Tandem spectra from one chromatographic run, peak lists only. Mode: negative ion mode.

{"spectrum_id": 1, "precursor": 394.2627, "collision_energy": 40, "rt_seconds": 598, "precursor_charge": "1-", "peaks": [[61.9871, 100], [301.7800, 23], [309.1777, 15], [280.8651, 14], [301.8125, 13], [103.9998, 13], [255.9227, 13], [183.0118, 12], [186.0075, 12]]}

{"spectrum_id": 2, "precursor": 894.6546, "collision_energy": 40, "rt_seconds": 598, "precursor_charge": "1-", "peaks": [[301.7870, 100], [488.9323, 75], [95.9987, 63], [80.8951, 62], [122.9081, 59]]}

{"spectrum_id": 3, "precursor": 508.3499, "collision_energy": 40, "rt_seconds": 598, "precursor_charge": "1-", "peaks": [[61.9871, 100], [301.7995, 47], [216.1429, 21], [52.5836, 18], [50.5336, 16], [61.7929, 15]]}

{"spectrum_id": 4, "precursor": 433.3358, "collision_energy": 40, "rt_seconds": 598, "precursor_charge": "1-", "peaks": [[59.0125, 100], [301.7940, 29], [67.6906, 19], [94.1369, 17], [75.8107, 16]]}

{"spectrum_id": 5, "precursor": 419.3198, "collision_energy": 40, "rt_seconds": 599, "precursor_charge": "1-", "peaks": [[59.0127, 100], [301.7857, 62], [375.3463, 45], [353.9662, 35], [308.0381, 34]]}

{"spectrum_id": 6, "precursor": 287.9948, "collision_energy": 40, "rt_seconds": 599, "peaks": [[59.0126, 100], [227.9711, 8], [93.5214, 5], [106.7810, 5], [254.0222, 5], [73.1249, 5], [84.7645, 5], [129.4140, 5], [83.6819, 5], [59.8704, 5]]}

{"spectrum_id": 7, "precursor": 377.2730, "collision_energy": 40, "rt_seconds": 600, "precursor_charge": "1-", "peaks": [[301.7886, 100], [168.7039, 57], [363.9785, 54], [77.6571, 44], [72.8958, 43]]}

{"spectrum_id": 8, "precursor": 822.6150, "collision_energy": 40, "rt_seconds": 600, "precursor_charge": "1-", "peaks": [[61.9871, 100], [301.7946, 6]]}

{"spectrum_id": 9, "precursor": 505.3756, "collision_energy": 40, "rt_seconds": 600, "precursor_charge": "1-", "peaks": [[59.0126, 100], [301.7807, 7], [445.3565, 7], [350.6884, 5], [375.7593, 4], [215.8526, 4]]}

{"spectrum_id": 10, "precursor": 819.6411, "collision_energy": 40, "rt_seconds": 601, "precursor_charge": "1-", "peaks": [[627.5142, 100], [301.7891, 43], [759.6131, 41], [232.1170, 16], [525.2778, 16]]}

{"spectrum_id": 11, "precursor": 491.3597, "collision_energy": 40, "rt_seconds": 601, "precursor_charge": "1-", "peaks": [[301.7928, 100], [218.1739, 57], [304.9033, 54], [71.0653, 53]]}

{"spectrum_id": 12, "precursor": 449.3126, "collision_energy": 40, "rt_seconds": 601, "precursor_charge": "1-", "peaks": [[301.7792, 100], [61.9870, 90], [80.0878, 82], [301.8121, 81], [250.8112, 78], [185.0418, 72], [183.9742, 69]]}

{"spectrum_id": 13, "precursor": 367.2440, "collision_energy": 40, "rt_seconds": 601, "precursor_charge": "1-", "peaks": [[61.9875, 100], [312.0992, 81], [177.0898, 77], [251.9092, 69], [130.9733, 67], [112.0442, 67], [129.8369, 62]]}

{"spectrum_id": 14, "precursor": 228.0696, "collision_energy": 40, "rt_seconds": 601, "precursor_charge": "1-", "peaks": [[228.0702, 100], [156.0116, 69], [141.0007, 27], [93.0340, 12], [92.0499, 10]]}

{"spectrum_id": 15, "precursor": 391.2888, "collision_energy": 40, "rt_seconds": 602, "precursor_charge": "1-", "peaks": [[59.0126, 100]]}

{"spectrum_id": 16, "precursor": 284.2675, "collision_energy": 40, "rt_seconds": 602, "peaks": [[284.2675, 100], [190.8823, 6], [102.4000, 6], [83.4571, 6], [103.6425, 5], [68.7311, 5], [246.5504, 5]]}

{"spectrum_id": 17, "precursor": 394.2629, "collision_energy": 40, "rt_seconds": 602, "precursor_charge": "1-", "peaks": [[61.9871, 100], [301.7831, 19], [312.1736, 15], [59.0126, 15], [202.1966, 13], [309.1750, 12], [316.3554, 10]]}

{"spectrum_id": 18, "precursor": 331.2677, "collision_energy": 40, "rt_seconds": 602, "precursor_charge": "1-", "peaks": [[331.2673, 100], [313.2583, 16], [295.2447, 11], [290.1941, 9], [233.0959, 9], [212.8472, 9], [248.2725, 8]]}

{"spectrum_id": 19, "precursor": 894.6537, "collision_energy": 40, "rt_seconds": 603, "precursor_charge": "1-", "peaks": [[853.8397, 100], [665.6444, 95], [68.0781, 95], [301.7751, 94], [397.2401, 85], [126.0094, 83], [107.9907, 79]]}

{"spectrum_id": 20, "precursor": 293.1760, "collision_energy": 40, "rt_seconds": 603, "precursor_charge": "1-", "peaks": [[221.1543, 100], [236.1051, 67], [293.1777, 60], [220.1465, 47], [193.1597, 47], [96.9589, 32], [192.1151, 24], [249.1865, 20], [136.0887, 17], [205.1236, 11], [71.0128, 7], [79.9564, 6], [177.0900, 5], [140.8925, 5], [190.8360, 5], [241.0197, 5], [150.1421, 5]]}

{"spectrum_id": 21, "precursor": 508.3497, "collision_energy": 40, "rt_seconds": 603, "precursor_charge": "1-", "peaks": [[61.9870, 100], [301.7861, 53], [61.9841, 23], [90.9146, 22], [99.0857, 22], [480.1945, 21]]}

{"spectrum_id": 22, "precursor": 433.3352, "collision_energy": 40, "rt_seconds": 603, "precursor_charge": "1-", "peaks": [[59.0126, 100], [301.7838, 35], [358.0905, 22], [168.8915, 21]]}

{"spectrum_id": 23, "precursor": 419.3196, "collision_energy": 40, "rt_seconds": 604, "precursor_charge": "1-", "peaks": [[59.0125, 100], [322.6995, 30], [288.0931, 30], [102.8793, 29]]}

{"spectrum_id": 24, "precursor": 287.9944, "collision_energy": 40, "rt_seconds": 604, "peaks": [[59.0127, 100], [227.9735, 8], [69.9127, 6], [61.9872, 6], [64.0909, 5]]}

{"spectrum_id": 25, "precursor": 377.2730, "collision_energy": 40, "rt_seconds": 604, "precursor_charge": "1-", "peaks": [[301.7851, 100], [299.2200, 55], [166.1839, 52], [56.0042, 43]]}

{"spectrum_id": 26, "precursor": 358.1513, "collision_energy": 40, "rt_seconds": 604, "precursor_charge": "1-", "peaks": [[59.0127, 100], [184.0428, 50], [195.7963, 26], [59.9645, 21]]}

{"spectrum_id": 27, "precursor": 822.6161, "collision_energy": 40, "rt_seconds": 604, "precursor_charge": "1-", "peaks": [[61.9871, 100], [301.7983, 4]]}

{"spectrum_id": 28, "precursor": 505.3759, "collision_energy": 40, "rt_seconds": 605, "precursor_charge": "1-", "peaks": [[59.0125, 100], [445.3531, 7], [487.6781, 5], [448.0039, 4]]}

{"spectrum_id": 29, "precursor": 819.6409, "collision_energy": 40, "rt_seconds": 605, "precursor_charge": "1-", "peaks": [[627.5213, 100], [759.6099, 35], [301.7850, 16], [214.7598, 15], [411.3817, 15], [580.4339, 15], [60.8879, 15], [86.0233, 14]]}

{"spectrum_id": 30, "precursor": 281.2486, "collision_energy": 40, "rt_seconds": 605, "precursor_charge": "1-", "peaks": [[281.2486, 100], [257.1830, 1]]}

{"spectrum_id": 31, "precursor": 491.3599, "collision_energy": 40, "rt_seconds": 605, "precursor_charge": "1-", "peaks": [[301.7900, 100], [338.9529, 29], [361.6597, 25], [81.1125, 22]]}

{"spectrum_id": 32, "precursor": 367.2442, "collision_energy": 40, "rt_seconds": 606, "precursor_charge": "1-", "peaks": [[301.7943, 100], [191.2626, 39], [89.7114, 35], [214.8581, 34]]}

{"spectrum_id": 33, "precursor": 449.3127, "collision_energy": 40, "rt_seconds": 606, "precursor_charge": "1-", "peaks": [[301.8045, 100], [126.6522, 70], [287.8946, 65], [68.8130, 63], [400.8817, 63], [101.7654, 60], [228.6189, 60], [118.2796, 58]]}

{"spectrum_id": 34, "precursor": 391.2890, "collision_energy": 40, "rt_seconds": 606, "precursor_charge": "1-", "peaks": [[59.0125, 100]]}

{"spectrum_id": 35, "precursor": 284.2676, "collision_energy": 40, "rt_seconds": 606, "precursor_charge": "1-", "peaks": [[284.2681, 100], [277.0323, 7], [114.0848, 6], [151.8472, 5], [246.0401, 5], [79.0544, 5], [274.1423, 5], [87.1098, 5], [91.9828, 4]]}

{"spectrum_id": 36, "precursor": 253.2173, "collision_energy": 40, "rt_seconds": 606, "peaks": [[253.2171, 100], [78.1117, 1]]}

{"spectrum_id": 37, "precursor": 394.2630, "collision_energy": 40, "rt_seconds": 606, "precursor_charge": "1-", "peaks": [[61.9871, 100], [301.7788, 21], [312.1705, 20], [71.1016, 13]]}

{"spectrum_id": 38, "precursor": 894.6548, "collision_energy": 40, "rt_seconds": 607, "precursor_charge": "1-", "peaks": [[301.7819, 100], [752.3819, 82], [451.7078, 77], [439.3205, 74], [455.6635, 69], [271.2034, 67]]}

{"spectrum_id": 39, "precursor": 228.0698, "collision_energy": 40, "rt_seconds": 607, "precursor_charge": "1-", "peaks": [[228.0695, 100], [156.0113, 91], [141.0012, 35], [92.0497, 22], [108.0205, 15], [93.0337, 13], [57.0335, 12], [212.9676, 9], [63.9615, 9]]}

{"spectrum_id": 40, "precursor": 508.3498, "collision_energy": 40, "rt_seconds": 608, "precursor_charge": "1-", "peaks": [[61.9870, 100], [301.7845, 37], [51.0008, 21], [280.3300, 18], [243.7659, 18], [195.9797, 18], [138.0239, 17], [291.3609, 17]]}

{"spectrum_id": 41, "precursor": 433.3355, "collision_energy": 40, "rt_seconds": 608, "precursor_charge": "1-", "peaks": [[59.0126, 100], [301.7966, 23], [61.9873, 14], [72.0619, 13]]}

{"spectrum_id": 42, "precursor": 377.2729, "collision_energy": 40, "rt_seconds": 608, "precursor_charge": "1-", "peaks": [[301.7778, 100], [301.8123, 91], [66.8671, 79], [224.3899, 70]]}

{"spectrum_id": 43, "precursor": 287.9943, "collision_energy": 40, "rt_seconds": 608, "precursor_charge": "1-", "peaks": [[59.0125, 100], [158.9384, 9], [203.9737, 6], [115.9198, 6], [203.2593, 5], [73.8863, 5]]}

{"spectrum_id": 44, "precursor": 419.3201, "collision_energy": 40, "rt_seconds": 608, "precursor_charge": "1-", "peaks": [[59.0124, 100], [301.7856, 66], [345.3180, 50], [363.3112, 40], [140.9341, 39]]}

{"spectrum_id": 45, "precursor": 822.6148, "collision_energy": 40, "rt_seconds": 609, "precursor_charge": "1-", "peaks": [[61.9871, 100], [301.8028, 5]]}

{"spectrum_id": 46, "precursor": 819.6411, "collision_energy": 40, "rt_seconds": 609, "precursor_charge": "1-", "peaks": [[627.5243, 100], [759.6177, 46], [301.8001, 27], [796.1771, 15], [90.0561, 15], [106.8769, 14], [72.0541, 14]]}

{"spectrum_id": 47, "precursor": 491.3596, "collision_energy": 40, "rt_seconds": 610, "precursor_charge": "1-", "peaks": [[301.7885, 100], [61.9874, 84], [205.1596, 70], [199.1121, 68], [182.2170, 62]]}

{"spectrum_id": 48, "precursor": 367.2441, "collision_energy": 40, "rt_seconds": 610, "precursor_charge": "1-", "peaks": [[301.8134, 100], [301.7731, 85], [216.0270, 52], [142.0686, 51]]}

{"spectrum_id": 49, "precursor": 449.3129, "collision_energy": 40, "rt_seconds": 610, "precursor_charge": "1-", "peaks": [[348.7649, 100], [130.2201, 92], [50.3738, 89], [214.1156, 85], [95.8484, 84], [233.5766, 83], [50.9982, 82]]}

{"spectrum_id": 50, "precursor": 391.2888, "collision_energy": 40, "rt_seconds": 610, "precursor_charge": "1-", "peaks": [[59.0125, 100]]}

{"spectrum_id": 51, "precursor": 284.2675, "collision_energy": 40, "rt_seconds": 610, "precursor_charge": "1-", "peaks": [[284.2678, 100], [61.9872, 10], [119.9458, 6], [245.1718, 6]]}

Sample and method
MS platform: Thermo Q Exactive HF hybrid Orbitrap
Study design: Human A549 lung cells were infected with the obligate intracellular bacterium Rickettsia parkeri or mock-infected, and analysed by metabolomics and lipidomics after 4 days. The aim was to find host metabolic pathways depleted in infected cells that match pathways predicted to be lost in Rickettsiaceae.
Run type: blank
Study: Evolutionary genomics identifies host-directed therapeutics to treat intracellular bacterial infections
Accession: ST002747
